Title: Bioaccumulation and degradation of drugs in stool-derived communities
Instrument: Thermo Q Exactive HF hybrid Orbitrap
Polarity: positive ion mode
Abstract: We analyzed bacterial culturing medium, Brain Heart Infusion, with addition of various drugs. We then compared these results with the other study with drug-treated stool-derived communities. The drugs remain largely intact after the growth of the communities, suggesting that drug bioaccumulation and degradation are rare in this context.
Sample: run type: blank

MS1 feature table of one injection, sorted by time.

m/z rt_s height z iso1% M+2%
197.167 140 5.8e4 - - -
132.130 140 4.7e4 - - -
118.110 140 4.1e4 - - -
347.845 140 3.9e4 - - -
231.122 140 3.4e4 - - -
171.959 140 3.2e4 - - -
390.704 140 1.8e5 2 43 -
320.885 140 1.2e5 - - -
75.056 140 5.4e4 - - -
173.960 140 4.0e4 - - -
196.184 140 3.7e4 - - -
203.223 141 8.1e5 - - -
227.086 141 5.7e5 - - -
426.223 141 1.8e5 1 18 -
169.086 141 4.1e4 - - -
167.118 141 3.7e4 - - -
153.091 141 3.6e4 - - -
221.154 141 3.5e4 - - -
106.087 141 2.2e5 - - -
205.104 141 2.0e5 - - -
128.057 141 1.9e5 - - -
330.916 141 1.1e5 - - -
229.155 142 1.2e5 - - -
223.108 142 7.8e4 - - -
226.012 142 6.6e4 - - -
293.119 142 4.4e4 - - -
178.036 142 3.5e4 - - -
317.890 142 3.1e4 - - -
328.915 142 4.3e5 - - -
174.957 142 8.7e4 - - -
204.226 142 8.0e4 - - -
426.724 142 7.6e4 2 42 -
133.927 142 5.5e4 - - -
176.953 142 5.1e4 - - -
285.894 142 4.7e4 - - -
316.891 142 4.5e4 - - -
270.933 142 3.9e4 - - -
133.099 142 3.9e4 - - -
193.959 142 3.9e4 - - -
212.165 142 3.4e4 - - -
